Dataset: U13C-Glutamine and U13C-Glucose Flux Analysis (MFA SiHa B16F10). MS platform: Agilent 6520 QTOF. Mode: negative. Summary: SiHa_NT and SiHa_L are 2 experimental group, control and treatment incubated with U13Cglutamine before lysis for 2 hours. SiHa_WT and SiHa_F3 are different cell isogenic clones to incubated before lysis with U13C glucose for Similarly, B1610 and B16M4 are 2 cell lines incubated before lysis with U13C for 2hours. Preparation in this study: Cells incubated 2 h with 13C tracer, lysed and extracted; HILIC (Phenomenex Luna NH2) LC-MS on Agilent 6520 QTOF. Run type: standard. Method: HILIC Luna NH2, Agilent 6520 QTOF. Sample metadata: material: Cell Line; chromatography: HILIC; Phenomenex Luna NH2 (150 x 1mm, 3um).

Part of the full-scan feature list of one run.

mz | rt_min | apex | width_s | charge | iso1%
286.909 | 22.95 | 1.0e3 | 10 | - | -
812.748 | 22.95 | 9.6e2 | 97 | - | -
356.992 | 22.96 | 1.2e3 | 14 | - | -
428.840 | 22.96 | 1.0e3 | 56 | - | -
624.820 | 22.96 | 1.0e3 | 75 | - | -
265.004 | 22.96 | 8.4e2 | 27 | - | -
432.269 | 22.96 | 7.8e2 | 12 | - | -
196.994 | 22.96 | 7.7e2 | 22 | - | -
545.844 | 22.96 | 7.7e2 | 52 | - | -
742.764 | 22.98 | 9.7e2 | 8 | - | -
362.901 | 22.98 | 8.1e2 | 17 | - | -
157.122 | 22.98 | 8.0e2 | 38 | - | -
605.812 | 22.98 | 7.7e2 | 50 | - | -
340.897 | 23.00 | 9.7e2 | 14 | - | -
255.236 | 23.00 | 7.7e2 | 12 | - | -
459.835 | 23.01 | 1.1e3 | 12 | - | -
674.799 | 23.01 | 1.1e3 | 15 | - | -
603.811 | 23.01 | 8.8e2 | 33 | - | -
264.008 | 23.03 | 1.4e3 | 55 | - | -
863.742 | 23.03 | 9.6e2 | 225 | - | -
648.812 | 23.05 | 8.8e2 | 85 | - | -
146.028 | 23.06 | 8.8e2 | 16 | - | -
604.811 | 23.08 | 1.5e3 | 93 | 1 | 42
177.038 | 23.08 | 1.4e3 | 22 | - | -
690.768 | 23.08 | 9.1e2 | 18 | - | -
916.722 | 23.08 | 7.3e2 | 87 | - | -
233.045 | 23.10 | 1.3e3 | 22 | - | -
459.830 | 23.10 | 1.2e3 | 35 | - | -
804.770 | 23.10 | 1.1e3 | 79 | - | -
312.987 | 23.10 | 1.1e3 | 27 | - | -
447.279 | 23.10 | 9.8e2 | 10 | - | -
416.271 | 23.10 | 9.6e2 | 18 | 1 | 45
820.735 | 23.10 | 7.9e2 | 67 | - | -
555.817 | 23.10 | 7.5e2 | 27 | - | -
786.760 | 23.11 | 1.2e3 | 79 | - | -
611.794 | 23.11 | 7.9e2 | 25 | - | -
423.279 | 23.13 | 8.0e2 | 8 | - | -
195.032 | 23.15 | 1.1e3 | 46 | - | -
672.752 | 23.15 | 1.1e3 | 14 | - | -
176.973 | 23.15 | 9.0e2 | 13 | - | -
459.306 | 23.15 | 7.9e2 | 51 | - | -
725.789 | 23.15 | 7.8e2 | 39 | - | -
654.760 | 23.15 | 7.3e2 | 4 | - | -
449.289 | 23.16 | 1.5e3 | 140 | - | -
674.794 | 23.16 | 1.2e3 | 45 | - | -
522.850 | 23.16 | 7.6e2 | 11 | - | -
562.826 | 23.18 | 1.0e3 | 7 | - | -
475.301 | 23.18 | 9.8e2 | 26 | - | -
314.883 | 23.18 | 9.6e2 | 6 | - | -
235.109 | 23.18 | 7.9e2 | 17 | - | -
285.049 | 23.21 | 1.2e3 | 9 | - | -
582.812 | 23.21 | 9.3e2 | 115 | - | -
475.031 | 23.21 | 9.0e2 | 13 | - | -
438.884 | 23.21 | 8.9e2 | 17 | - | -
727.788 | 23.21 | 8.4e2 | 50 | - | -
432.264 | 23.23 | 1.0e3 | 47 | - | -
350.910 | 23.23 | 9.9e2 | 8 | - | -
461.287 | 23.23 | 9.7e2 | 8 | - | -
295.887 | 23.23 | 9.3e2 | 14 | - | -
447.272 | 23.25 | 8.4e2 | 16 | - | -
498.849 | 23.25 | 8.2e2 | 9 | - | -
254.906 | 23.26 | 1.5e3 | 22 | - | -
254.957 | 23.26 | 1.1e3 | 36 | - | -
763.759 | 23.26 | 7.7e2 | 17 | - | -
390.250 | 23.28 | 8.3e2 | 19 | - | -
684.788 | 23.30 | 1.4e3 | 196 | - | -
286.911 | 23.30 | 1.2e3 | 33 | - | -
381.904 | 23.30 | 1.1e3 | 61 | - | -
562.837 | 23.30 | 1.1e3 | 12 | - | -
417.873 | 23.30 | 9.5e2 | 32 | - | -
777.772 | 23.30 | 8.0e2 | 53 | - | -
361.190 | 23.30 | 7.5e2 | 38 | - | -
794.737 | 23.30 | 7.5e2 | 33 | - | -
210.920 | 23.31 | 1.1e3 | 16 | - | -
444.956 | 23.31 | 7.5e2 | 35 | 3 | 44
177.041 | 23.33 | 1.1e3 | 15 | - | -
803.772 | 23.33 | 8.8e2 | 75 | - | -
423.273 | 23.33 | 8.2e2 | 23 | - | -
198.954 | 23.35 | 1.1e3 | 60 | - | -
376.858 | 23.35 | 1.0e3 | 33 | - | -
743.760 | 23.35 | 8.5e2 | 56 | 1 | 64
690.764 | 23.35 | 7.8e2 | 38 | - | -
417.878 | 23.35 | 7.7e2 | 7 | - | -
675.797 | 23.35 | 7.4e2 | 68 | - | -
839.744 | 23.36 | 1.1e3 | 207 | - | -
192.909 | 23.36 | 1.1e3 | 51 | - | -
778.768 | 23.36 | 9.3e2 | 11 | 1 | 71
659.788 | 23.36 | 8.3e2 | 12 | - | -
741.759 | 23.36 | 8.1e2 | 110 | - | -
736.768 | 23.38 | 1.1e3 | 159 | - | -
543.849 | 23.38 | 9.7e2 | 29 | - | -
538.945 | 23.38 | 9.1e2 | 24 | - | -
603.816 | 23.38 | 9.1e2 | 64 | - | -
673.779 | 23.38 | 7.6e2 | 17 | - | -
865.747 | 23.38 | 7.4e2 | 7 | - | -
461.288 | 23.38 | 7.3e2 | 11 | - | -
630.794 | 23.40 | 1.5e3 | 46 | - | -
275.106 | 23.40 | 1.3e3 | 121 | - | -
698.760 | 23.40 | 1.2e3 | 10 | - | -
295.891 | 23.40 | 9.1e2 | 20 | - | -
561.816 | 23.41 | 1.4e3 | 26 | - | -
698.770 | 23.41 | 9.5e2 | 11 | - | -
503.835 | 23.41 | 8.8e2 | 39 | - | -
777.779 | 23.43 | 9.7e2 | 10 | - | -
447.279 | 23.43 | 8.1e2 | 12 | - | -
551.816 | 23.45 | 1.5e3 | 31 | - | -
264.007 | 23.45 | 1.4e3 | 114 | - | -
270.885 | 23.45 | 8.9e2 | 29 | - | -
804.762 | 23.46 | 1.1e3 | 6 | - | -
150.934 | 23.46 | 1.0e3 | 18 | - | -
276.930 | 23.46 | 1.0e3 | 24 | - | -
725.794 | 23.46 | 7.9e2 | 56 | - | -
356.994 | 23.48 | 1.4e3 | 77 | - | -
559.809 | 23.48 | 1.3e3 | 104 | - | -
942.718 | 23.48 | 8.9e2 | 53 | - | -
285.047 | 23.50 | 1.1e3 | 10 | - | -
195.028 | 23.50 | 9.7e2 | 7 | - | -
416.267 | 23.50 | 9.7e2 | 14 | - | -
350.861 | 23.51 | 1.7e3 | 6 | - | -
742.757 | 23.55 | 1.2e3 | 143 | - | -
680.797 | 23.55 | 9.3e2 | 21 | - | -
432.268 | 23.55 | 8.5e2 | 19 | - | -
217.101 | 23.55 | 7.8e2 | 7 | - | -
176.925 | 23.56 | 1.6e3 | 8 | - | -
314.886 | 23.56 | 1.1e3 | 27 | - | -
416.272 | 23.56 | 1.0e3 | 11 | - | -
672.754 | 23.56 | 1.0e3 | 76 | - | -
176.973 | 23.56 | 1.0e3 | 14 | - | -
382.905 | 23.56 | 7.9e2 | 13 | - | -
233.042 | 23.58 | 1.3e3 | 10 | - | -
837.746 | 23.58 | 1.1e3 | 293 | - | -
1030.013 | 23.58 | 8.0e2 | 16 | - | -
813.744 | 23.58 | 7.5e2 | 32 | - | -
624.820 | 23.60 | 1.1e3 | 77 | - | -
362.897 | 23.60 | 1.0e3 | 57 | - | -
304.170 | 23.60 | 8.4e2 | 64 | - | -
516.825 | 23.61 | 1.3e3 | 12 | - | -
778.775 | 23.61 | 1.2e3 | 71 | - | -
285.097 | 23.61 | 9.8e2 | 80 | - | -
157.123 | 23.61 | 8.9e2 | 21 | - | -
376.857 | 23.61 | 7.9e2 | 15 | - | -
763.764 | 23.61 | 7.8e2 | 99 | - | -
334.143 | 23.61 | 7.5e2 | 51 | - | -
544.846 | 23.63 | 1.7e3 | 52 | - | -
317.892 | 23.63 | 1.3e3 | 76 | - | -
276.928 | 23.63 | 1.1e3 | 38 | - | -
702.798 | 23.63 | 1.1e3 | 149 | 1 | 53
312.988 | 23.63 | 1.0e3 | 25 | - | -
196.991 | 23.63 | 9.2e2 | 6 | - | -
605.810 | 23.63 | 7.4e2 | 44 | - | -
193.056 | 23.65 | 8.9e2 | 33 | - | -
698.762 | 23.66 | 1.0e3 | 8 | - | -
382.902 | 23.66 | 8.0e2 | 8 | - | -
374.850 | 23.66 | 7.7e2 | 9 | - | -
208.935 | 23.68 | 1.0e3 | 29 | - | -
882.747 | 23.68 | 1.0e3 | 93 | - | -
673.791 | 23.68 | 8.5e2 | 16 | - | -
545.849 | 23.68 | 8.3e2 | 11 | - | -
538.946 | 23.68 | 8.3e2 | 12 | - | -
454.833 | 23.68 | 7.7e2 | 26 | - | -
283.264 | 23.70 | 1.0e3 | 12 | - | -
807.989 | 23.70 | 8.7e2 | 17 | - | -
475.305 | 23.70 | 7.5e2 | 26 | - | -
943.718 | 23.70 | 7.4e2 | 82 | - | -
496.828 | 23.70 | 7.4e2 | 8 | - | -
543.849 | 23.71 | 1.1e3 | 79 | - | -
295.885 | 23.71 | 9.6e2 | 11 | - | -
210.920 | 23.71 | 9.4e2 | 28 | - | -
175.954 | 23.71 | 8.5e2 | 21 | - | -
735.770 | 23.73 | 1.3e3 | 124 | - | -
254.957 | 23.73 | 9.5e2 | 4 | - | -
362.893 | 23.75 | 8.7e2 | 11 | - | -
522.839 | 23.75 | 7.5e2 | 7 | - | -
664.781 | 23.76 | 9.9e2 | 92 | - | -
498.849 | 23.76 | 7.4e2 | 31 | - | -
648.817 | 23.76 | 7.2e2 | 9 | - | -
691.973 | 23.78 | 1.6e3 | 15 | - | -
804.768 | 23.78 | 1.3e3 | 75 | - | -
233.044 | 23.78 | 1.2e3 | 22 | - | -
443.873 | 23.78 | 8.3e2 | 13 | - | -
432.261 | 23.78 | 7.8e2 | 25 | - | -
521.847 | 23.80 | 1.4e3 | 74 | - | -
141.016 | 23.80 | 1.4e3 | 25 | - | -
1030.017 | 23.80 | 1.4e3 | 9 | - | -
283.268 | 23.80 | 1.2e3 | 8 | - | -
576.822 | 23.80 | 1.1e3 | 153 | - | -
150.935 | 23.80 | 1.1e3 | 84 | - | -
417.871 | 23.80 | 9.2e2 | 37 | - | -
1002.919 | 23.80 | 7.4e2 | 11 | - | -
717.762 | 23.81 | 9.1e2 | 100 | 1 | 70
438.887 | 23.81 | 8.6e2 | 12 | - | -
208.071 | 23.83 | 1.2e3 | 20 | - | -
198.956 | 23.83 | 1.0e3 | 13 | - | -
157.123 | 23.83 | 9.2e2 | 67 | - | -
743.762 | 23.83 | 8.8e2 | 30 | - | -
698.773 | 23.83 | 8.7e2 | 20 | - | -
295.891 | 23.83 | 8.3e2 | 17 | - | -
374.857 | 23.83 | 8.1e2 | 7 | - | -
785.767 | 23.85 | 7.7e2 | 8 | - | -
865.739 | 23.86 | 1.0e3 | 138 | 1 | 85
332.885 | 23.86 | 8.8e2 | 20 | - | -
176.925 | 23.88 | 1.7e3 | 15 | - | -
604.812 | 23.88 | 1.3e3 | 129 | - | -
195.032 | 23.88 | 1.3e3 | 23 | - | -
674.788 | 23.88 | 1.1e3 | 11 | - | -
265.003 | 23.88 | 1.0e3 | 48 | - | -
545.846 | 23.88 | 7.8e2 | 63 | - | -
735.770 | 23.90 | 1.3e3 | 23 | - | -
198.952 | 23.90 | 1.0e3 | 15 | - | -
176.975 | 23.90 | 8.1e2 | 5 | - | -
196.993 | 23.91 | 9.8e2 | 28 | - | -
422.864 | 23.91 | 9.2e2 | 10 | - | -
447.275 | 23.91 | 8.3e2 | 70 | - | -
864.739 | 23.93 | 1.5e3 | 284 | - | -
559.804 | 23.93 | 1.4e3 | 12 | - | -
459.830 | 23.93 | 1.2e3 | 30 | - | -
254.952 | 23.93 | 8.9e2 | 10 | - | -
941.718 | 23.93 | 7.3e2 | 118 | - | -
168.964 | 23.95 | 1.0e3 | 44 | - | -
422.861 | 23.95 | 1.0e3 | 40 | - | -
143.108 | 23.95 | 9.2e2 | 25 | - | -
840.742 | 23.95 | 8.2e2 | 227 | - | -
881.028 | 23.95 | 7.4e2 | 27 | - | -
416.268 | 23.96 | 9.8e2 | 73 | - | -
428.837 | 23.96 | 8.9e2 | 61 | - | -
195.906 | 23.98 | 1.7e3 | 6 | - | -
762.766 | 23.98 | 1.4e3 | 290 | - | -
210.924 | 23.98 | 9.9e2 | 16 | - | -
516.825 | 24.00 | 1.5e3 | 15 | - | -
674.799 | 24.00 | 1.1e3 | 14 | - | -
376.859 | 24.00 | 8.9e2 | 21 | - | -
177.038 | 24.01 | 1.1e3 | 7 | - | -
193.056 | 24.01 | 9.6e2 | 30 | - | -
631.795 | 24.01 | 9.2e2 | 50 | - | -
152.931 | 24.01 | 7.5e2 | 52 | - | -
537.806 | 24.03 | 1.7e3 | 67 | - | -
340.899 | 24.03 | 7.9e2 | 14 | - | -
374.854 | 24.03 | 7.5e2 | 11 | - | -
727.791 | 24.03 | 7.2e2 | 27 | - | -
379.908 | 24.06 | 1.7e3 | 211 | - | -
320.885 | 24.06 | 8.7e2 | 15 | - | -
422.865 | 24.06 | 7.3e2 | 12 | - | -
296.882 | 24.06 | 7.2e2 | 9 | - | -
253.021 | 24.08 | 1.6e3 | 142 | - | -
340.894 | 24.08 | 1.2e3 | 88 | - | -
562.837 | 24.08 | 1.0e3 | 8 | - | -
175.958 | 24.08 | 8.3e2 | 31 | - | -
382.902 | 24.08 | 7.4e2 | 37 | - | -
285.047 | 24.10 | 1.4e3 | 35 | - | -
672.760 | 24.10 | 1.1e3 | 9 | - | -
715.763 | 24.10 | 7.7e2 | 10 | - | -
623.822 | 24.11 | 1.5e3 | 251 | - | -
276.883 | 24.11 | 1.2e3 | 17 | - | -
254.954 | 24.11 | 9.9e2 | 5 | - | -
195.033 | 24.13 | 1.0e3 | 35 | - | -
417.871 | 24.13 | 8.7e2 | 20 | - | -
345.011 | 24.13 | 8.0e2 | 11 | - | -
680.794 | 24.13 | 7.6e2 | 45 | - | -
314.876 | 24.15 | 1.1e3 | 5 | - | -
270.883 | 24.15 | 9.1e2 | 63 | - | -
432.833 | 24.16 | 1.4e3 | 88 | - | -
716.760 | 24.16 | 1.4e3 | 268 | - | -
551.819 | 24.18 | 1.4e3 | 17 | - | -
538.805 | 24.18 | 9.5e2 | 95 | - | -
285.094 | 24.18 | 8.2e2 | 12 | - | -
726.788 | 24.20 | 1.3e3 | 246 | - | -
233.042 | 24.20 | 1.1e3 | 7 | - | -
544.846 | 24.21 | 1.5e3 | 97 | - | -
192.069 | 24.21 | 1.2e3 | 31 | - | -
444.953 | 24.21 | 8.4e2 | 15 | - | -
196.991 | 24.21 | 7.8e2 | 6 | - | -
516.823 | 24.23 | 1.3e3 | 11 | - | -
484.877 | 24.23 | 8.7e2 | 34 | - | -
777.769 | 24.23 | 8.5e2 | 38 | - | -
210.920 | 24.23 | 7.4e2 | 11 | - | -
120.037 | 24.25 | 1.7e3 | 7 | - | -
362.893 | 24.25 | 1.0e3 | 15 | - | -
146.028 | 24.25 | 9.4e2 | 26 | - | -
805.769 | 24.25 | 8.9e2 | 182 | - | -
423.275 | 24.25 | 8.2e2 | 37 | - | -
820.732 | 24.25 | 7.5e2 | 14 | - | -
561.814 | 24.26 | 1.3e3 | 32 | - | -
195.030 | 24.26 | 1.2e3 | 20 | - | -
198.953 | 24.26 | 9.5e2 | 13 | - | -
175.957 | 24.26 | 8.8e2 | 30 | - | -
806.763 | 24.26 | 8.4e2 | 30 | - | -
785.757 | 24.26 | 7.3e2 | 5 | - | -
312.983 | 24.28 | 1.4e3 | 11 | - | -
882.742 | 24.28 | 9.7e2 | 25 | - | -
286.910 | 24.28 | 9.1e2 | 7 | - | -
433.294 | 24.30 | 1.2e3 | 116 | - | -
233.045 | 24.30 | 1.1e3 | 10 | - | -
276.924 | 24.30 | 9.2e2 | 15 | - | -
522.845 | 24.30 | 7.2e2 | 23 | - | -
812.748 | 24.31 | 1.2e3 | 125 | - | -
538.807 | 24.31 | 9.4e2 | 24 | - | -
603.815 | 24.31 | 7.9e2 | 48 | - | -
438.963 | 24.31 | 7.4e2 | 26 | - | -
176.976 | 24.33 | 1.0e3 | 6 | - | -
422.863 | 24.33 | 9.4e2 | 78 | - | -
438.881 | 24.33 | 8.4e2 | 24 | - | -
725.790 | 24.33 | 7.7e2 | 73 | - | -
318.149 | 24.33 | 7.5e2 | 66 | - | -
314.882 | 24.35 | 1.4e3 | 12 | - | -
598.822 | 24.35 | 1.3e3 | 83 | - | -
265.004 | 24.35 | 9.1e2 | 30 | - | -
581.814 | 24.36 | 1.6e3 | 303 | - | -
253.021 | 24.36 | 1.6e3 | 55 | - | -
630.798 | 24.36 | 1.2e3 | 39 | - | -
192.909 | 24.36 | 1.2e3 | 43 | - | -
320.888 | 24.36 | 8.7e2 | 38 | - | -
285.097 | 24.40 | 1.1e3 | 16 | - | -
632.796 | 24.40 | 7.5e2 | 46 | - | -
630.791 | 24.41 | 1.2e3 | 18 | - | -
733.770 | 24.41 | 1.1e3 | 151 | - | -
614.786 | 24.41 | 1.0e3 | 12 | - | -
208.069 | 24.41 | 9.5e2 | 5 | - | -
556.814 | 24.41 | 8.0e2 | 8 | - | -
270.935 | 24.41 | 7.2e2 | 7 | - | -
559.809 | 24.43 | 1.5e3 | 118 | - | -
134.972 | 24.43 | 1.4e3 | 94 | - | -
177.040 | 24.43 | 1.3e3 | 20 | - | -
362.897 | 24.43 | 9.1e2 | 69 | - | -
715.765 | 24.43 | 7.2e2 | 31 | - | -
444.960 | 24.43 | 7.2e2 | 17 | - | -
559.805 | 24.45 | 1.3e3 | 20 | - | -
562.829 | 24.45 | 9.0e2 | 6 | - | -
838.745 | 24.46 | 1.5e3 | 316 | - | -
576.826 | 24.46 | 8.0e2 | 14 | - | -
317.891 | 24.48 | 1.6e3 | 71 | - | -
141.016 | 24.48 | 1.2e3 | 35 | - | -
381.905 | 24.48 | 1.1e3 | 95 | - | -
254.955 | 24.48 | 1.0e3 | 28 | - | -
196.993 | 24.48 | 9.2e2 | 30 | - | -
176.928 | 24.50 | 1.7e3 | 8 | - | -
659.790 | 24.50 | 1.0e3 | 166 | - | -
168.963 | 24.51 | 1.3e3 | 52 | - | -
803.769 | 24.51 | 7.9e2 | 96 | - | -
208.072 | 24.53 | 1.1e3 | 38 | - | -
438.886 | 24.53 | 7.9e2 | 15 | - | -
208.934 | 24.55 | 1.3e3 | 44 | - | -
295.889 | 24.55 | 1.0e3 | 23 | - | -
392.848 | 24.55 | 7.9e2 | 7 | - | -
443.869 | 24.55 | 7.2e2 | 73 | - | -
516.816 | 24.56 | 1.5e3 | 13 | - | -
332.886 | 24.60 | 9.2e2 | 32 | - | -
320.884 | 24.61 | 1.2e3 | 17 | - | -
491.803 | 24.61 | 1.2e3 | 114 | - | -
778.774 | 24.61 | 1.1e3 | 39 | - | -
674.796 | 24.61 | 1.1e3 | 17 | - | -
736.766 | 24.61 | 1.1e3 | 48 | - | -
673.780 | 24.61 | 7.5e2 | 20 | - | -
374.855 | 24.63 | 9.1e2 | 44 | - | -
648.809 | 24.63 | 8.6e2 | 48 | - | -
373.864 | 24.63 | 7.2e2 | 15 | - | -
621.824 | 24.65 | 1.7e3 | 127 | - | -
593.780 | 24.65 | 1.4e3 | 88 | - | -
717.763 | 24.65 | 9.6e2 | 63 | - | -
330.904 | 24.65 | 7.5e2 | 24 | - | -
491.799 | 24.66 | 1.3e3 | 10 | - | -
701.798 | 24.68 | 1.5e3 | 130 | - | -
598.827 | 24.68 | 1.1e3 | 6 | - | -
437.971 | 24.68 | 7.7e2 | 117 | - | -
276.929 | 24.70 | 1.3e3 | 61 | - | -
350.904 | 24.71 | 8.4e2 | 9 | - | -
444.954 | 24.71 | 7.2e2 | 15 | - | -
484.883 | 24.71 | 7.2e2 | 9 | - | -
195.031 | 24.73 | 1.0e3 | 6 | - | -
176.973 | 24.73 | 9.5e2 | 10 | - | -
285.047 | 24.78 | 1.3e3 | 32 | - | -
265.006 | 24.78 | 1.1e3 | 12 | - | -
690.770 | 24.78 | 8.8e2 | 12 | - | -
758.767 | 24.78 | 7.4e2 | 50 | - | -
538.806 | 24.80 | 1.2e3 | 134 | - | -
866.735 | 24.80 | 7.8e2 | 100 | - | -
376.861 | 24.80 | 7.4e2 | 14 | - | -
551.817 | 24.81 | 1.5e3 | 52 | - | -
340.898 | 24.81 | 1.2e3 | 8 | - | -
561.817 | 24.81 | 1.1e3 | 5 | - | -
417.871 | 24.81 | 9.6e2 | 29 | - | -
330.999 | 24.81 | 7.4e2 | 23 | - | -
494.936 | 24.83 | 7.7e2 | 43 | - | -
727.787 | 24.83 | 7.3e2 | 89 | - | -
698.760 | 24.85 | 1.1e3 | 37 | - | -
176.894 | 24.86 | 1.6e3 | 6 | - | -
285.049 | 24.86 | 1.4e3 | 15 | - | -
295.888 | 24.86 | 8.7e2 | 9 | - | -
699.796 | 24.88 | 1.6e3 | 123 | - | -
320.889 | 24.88 | 1.1e3 | 9 | - | -
332.882 | 24.88 | 1.1e3 | 23 | - | -
146.028 | 24.88 | 9.5e2 | 23 | - | -
715.771 | 24.88 | 7.2e2 | 8 | - | -
265.004 | 24.90 | 1.0e3 | 57 | - | -
503.837 | 24.90 | 9.3e2 | 105 | - | -
659.786 | 24.90 | 8.5e2 | 21 | - | -
356.995 | 24.91 | 1.6e3 | 194 | - | -
624.818 | 24.91 | 8.6e2 | 28 | - | -
196.995 | 24.91 | 8.5e2 | 17 | - | -
787.766 | 24.91 | 8.1e2 | 9 | - | -
345.015 | 24.91 | 7.3e2 | 13 | - | -
